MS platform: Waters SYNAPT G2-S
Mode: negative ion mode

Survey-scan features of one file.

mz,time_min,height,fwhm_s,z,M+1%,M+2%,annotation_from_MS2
216.909,0.76,6.2e4,20,-,-,-,
254.981,0.76,3.4e4,12,1,8,-,C6H7O9S-
358.842,0.76,1.1e4,17,-,-,-,
191.020,0.85,7.7e5,17,1,5,1,Citric acid; C6H8O7 [M-H]-
111.009,0.85,4.0e5,13,-,-,-,
167.021,0.85,1.8e5,13,-,-,-,
173.009,0.85,4.8e4,13,1,8,-,
129.019,0.85,4.0e4,17,1,5,-,
175.025,0.85,6.8e3,17,-,-,-,
147.030,0.85,6.5e3,17,-,-,-,
130.999,0.85,6.0e3,17,-,-,-,
154.999,0.85,4.3e3,13,-,-,-,
133.051,0.85,3.0e3,20,-,-,-,
216.034,0.85,2.9e3,17,-,-,-,
113.024,0.85,2.8e3,29,-,-,-,
190.018,0.85,1.7e3,13,-,-,-,
110.025,0.85,1.6e3,20,-,-,-,
209.056,0.91,3.2e3,12,-,-,-,
247.839,0.91,2.3e3,17,-,-,-,
243.062,0.91,2.1e3,17,-,-,-,
293.935,0.91,1.9e3,25,-,-,-,
134.894,0.91,1.8e3,20,-,-,-,
238.891,0.91,1.6e3,20,-,-,-,
389.769,0.91,1.6e3,17,-,-,-,
405.027,0.98,2.3e4,15,1,14,-,
310.968,0.98,2.0e4,15,1,7,5,
332.950,0.98,1.3e4,20,-,-,-,
188.986,0.98,6.7e3,12,-,-,-,
430.917,0.98,6.2e3,12,-,-,-,
435.957,0.98,5.0e3,15,-,-,-,
452.900,0.98,3.7e3,16,-,-,-,
348.924,0.98,2.6e3,12,-,-,-,
363.880,0.98,2.6e3,12,-,-,-,
457.939,0.98,2.3e3,12,-,-,-,
341.898,0.98,2.2e3,15,-,-,-,
420.999,0.98,1.9e3,28,-,-,-,
227.997,1.04,2.3e4,20,1,12,5,
427.009,1.04,7.7e3,12,-,-,-,
354.933,1.04,2.0e3,16,-,-,-,
128.035,1.10,5.8e3,15,-,-,-,
220.976,1.10,4.3e3,15,-,-,-,
338.087,1.10,3.5e3,24,-,-,-,
387.017,1.10,2.6e3,20,-,-,-,
365.134,1.10,2.5e3,25,-,-,-,
248.968,1.10,1.7e3,12,-,-,-,
222.992,1.18,1.0e5,16,1,7,4,
218.997,1.18,1.4e4,13,1,8,-,C7H7O6S-
189.040,1.18,1.0e4,13,-,-,-,
302.052,1.18,4.9e3,20,-,-,-,
342.043,1.18,4.0e3,16,-,-,-,
342.942,1.18,3.9e3,12,-,-,-,
159.066,1.18,2.5e3,13,-,-,-,
285.061,1.18,1.9e3,13,-,-,-,
260.023,1.24,6.4e4,16,-,-,-,C9H10NO6S-
282.005,1.24,2.0e4,16,1,10,-,
176.980,1.24,4.5e3,16,-,-,-,
301.055,1.24,4.3e3,20,-,-,-,
147.030,1.24,3.9e3,16,-,-,-,
379.973,1.24,2.6e3,13,-,-,-,
180.066,1.24,2.2e3,28,-,-,-,
117.020,1.24,1.9e3,23,-,-,-,
192.981,1.32,1.6e4,16,-,-,-,
225.063,1.32,1.5e4,16,-,-,-,
197.068,1.32,1.3e4,16,-,-,-,
263.023,1.32,5.8e3,16,-,-,-,
191.002,1.32,4.6e3,16,-,-,-,
198.040,1.32,2.4e3,20,-,-,-,
343.066,1.32,2.0e3,25,-,-,-,
234.002,1.32,1.7e3,21,-,-,-,
168.030,1.32,1.6e3,25,-,-,-,
289.056,1.32,1.6e3,20,-,-,-,
188.002,1.37,1.1e4,16,-,-,-,
188.986,1.37,4.4e3,16,-,-,-,
205.035,1.37,2.4e3,36,-,-,-,
161.045,1.37,1.6e3,20,-,-,-,
324.072,1.45,6.8e3,15,-,-,-,
280.027,1.45,4.1e3,15,-,-,-,
232.028,1.45,3.8e3,15,-,-,-,
202.018,1.45,3.0e3,20,-,-,-,
167.034,1.45,2.1e3,15,-,-,-,
138.056,1.51,2.1e4,16,1,9,-,
204.981,1.51,1.2e4,20,1,9,5,
180.052,1.51,9.7e3,16,-,-,-,
144.067,1.51,3.6e3,16,-,-,-,
108.045,1.51,2.1e3,20,-,-,-,
319.066,1.57,4.2e4,15,1,12,-,
258.007,1.57,1.6e4,25,1,12,-,C9H8NO6S-
341.048,1.57,6.5e3,15,-,-,-,
215.104,1.57,5.6e3,15,-,-,-,
439.020,1.57,2.5e3,12,-,-,-,
163.061,1.57,2.5e3,15,-,-,-,
317.050,1.57,2.5e3,20,-,-,-,
143.035,1.57,2.0e3,20,-,-,-,
271.093,1.57,1.7e3,15,-,-,-,
181.036,1.65,2.3e5,13,-,-,-,
385.062,1.65,1.3e4,21,-,-,-,C12H10N8NaO6-
138.031,1.65,1.1e4,13,-,-,-,
219.077,1.65,2.5e3,20,-,-,-,
283.068,1.71,6.3e3,20,-,-,-,
315.071,1.71,3.7e3,33,-,-,-,
310.115,1.71,3.6e3,20,-,-,-,
152.035,1.71,2.0e3,16,-,-,-,
165.042,1.79,2.7e5,17,-,-,-,C6H5N4O2-
197.068,1.79,4.4e4,12,-,-,-,C7H9N4O3-
222.991,1.79,1.3e4,12,-,-,-,
197.045,1.79,1.2e4,17,-,-,-,
108.021,1.79,7.7e3,20,-,-,-,
287.077,1.79,7.1e3,17,-,-,-,
147.066,1.79,3.8e3,24,-,-,-,
359.056,1.79,2.3e3,16,-,-,-,
141.019,1.79,1.7e3,17,-,-,-,
338.087,1.84,5.4e4,15,-,-,-,
227.997,1.84,3.9e4,17,1,10,-,C8H6NO5S-
211.083,1.84,2.6e4,12,-,-,-,
301.056,1.84,1.6e4,17,-,-,-,
220.976,1.84,1.1e4,20,-,-,-,
355.088,1.84,4.5e3,28,-,-,-,
262.075,1.84,3.3e3,28,-,-,-,
377.107,1.84,1.9e3,24,-,-,-,
195.052,1.92,5.8e5,12,-,-,-,C7H7N4O3-
303.072,1.92,1.3e5,12,-,-,-,
274.002,1.92,6.2e4,20,-,-,-,C9H8NO7S-
218.997,1.92,4.6e4,24,-,-,-,
137.024,1.92,2.2e4,15,-,-,-,
232.976,1.92,2.1e4,15,-,-,-,
278.070,1.92,2.0e4,15,-,-,-,
279.098,1.92,1.4e4,15,-,-,-,
357.082,1.92,1.2e4,32,1,19,-,
393.103,1.92,1.0e4,12,-,-,-,
249.007,1.92,6.6e3,15,-,-,-,
153.019,1.92,6.3e3,15,-,-,-,
148.040,1.92,5.0e3,20,-,-,-,
131.035,1.92,4.6e3,24,-,-,-,
275.998,1.92,2.3e3,29,-,-,-,
300.052,1.92,2.2e3,15,-,-,-,
161.046,1.92,2.1e3,17,-,-,-,
189.077,1.92,1.9e3,32,-,-,-,
264.091,1.92,1.8e3,12,-,-,-,
324.072,1.98,8.0e4,17,-,-,-,C14H14NO8-
246.992,1.98,7.7e4,17,-,-,-,C8H7O7S-
162.056,1.98,3.2e4,17,-,-,-,
343.066,1.98,2.5e4,17,-,-,-,
167.035,1.98,2.1e4,17,-,-,-,
113.024,1.98,1.6e4,44,-,-,-,
147.032,1.98,8.9e3,20,-,-,-,
426.103,1.98,8.8e3,20,-,-,-,
286.038,1.98,8.2e3,25,-,-,-,
335.043,1.98,4.7e3,20,-,-,-,
354.083,1.98,4.3e3,20,-,-,-,
145.062,1.98,4.3e3,24,-,-,-,
246.008,1.98,3.6e3,15,-,-,-,
401.107,1.98,3.5e3,37,-,-,-,
389.108,1.98,2.5e3,24,-,-,-,
495.114,1.98,2.4e3,12,-,-,-,
355.065,1.98,2.3e3,34,-,-,-,
565.115,1.98,2.2e3,25,-,-,-,
385.075,1.98,2.1e3,37,-,-,-,
412.127,1.98,1.9e3,24,-,-,-,
417.138,1.98,1.6e3,46,-,-,-,
194.046,2.04,2.7e5,12,-,-,-,C9H8NO4-
204.981,2.04,1.8e5,12,-,-,-,
150.056,2.04,9.0e4,16,-,-,-,
230.013,2.04,5.4e4,16,-,-,-,C8H8NO5S-
230.997,2.04,5.0e4,20,-,-,-,
233.012,2.04,4.3e4,16,1,9,-,
224.056,2.04,2.8e4,20,-,-,-,
375.129,2.04,2.5e4,24,-,-,-,
151.040,2.04,2.4e4,20,-,-,-,
413.108,2.04,2.1e4,16,1,21,-,
125.024,2.04,2.1e4,12,-,-,-,
543.134,2.04,1.7e4,20,1,25,-,
211.061,2.04,1.6e4,16,-,-,-,
227.104,2.04,1.4e4,12,-,-,-,
247.028,2.04,1.1e4,24,-,-,-,
329.086,2.04,1.0e4,32,-,-,-,
427.123,2.04,1.0e4,16,1,19,-,
341.086,2.04,9.3e3,41,-,-,-,
165.019,2.04,8.6e3,24,-,-,-,
359.097,2.04,6.6e3,20,-,-,-,
399.092,2.04,5.8e3,16,1,23,-,
353.087,2.04,5.4e3,20,-,-,-,
343.102,2.04,4.9e3,20,-,-,-,
415.123,2.04,4.5e3,24,-,-,-,
361.149,2.04,4.5e3,29,-,-,-,
429.102,2.04,4.3e3,24,-,-,-,
162.022,2.04,3.7e3,29,-,-,-,
153.055,2.04,3.7e3,20,-,-,-,
145.050,2.04,3.2e3,25,-,-,-,
232.028,2.04,3.2e3,20,-,-,-,
292.086,2.04,3.0e3,16,-,-,-,
443.118,2.04,2.8e3,29,-,-,-,
187.061,2.04,2.5e3,29,-,-,-,
180.067,2.04,2.4e3,25,-,-,-,
234.992,2.04,2.2e3,20,-,-,-,
423.022,2.04,2.2e3,33,-,-,-,
387.091,2.04,2.1e3,41,-,-,-,
333.027,2.04,1.9e3,34,-,-,-,
291.017,2.04,1.9e3,44,-,-,-,
199.061,2.04,1.8e3,41,-,-,-,
169.050,2.04,1.7e3,29,-,-,-,
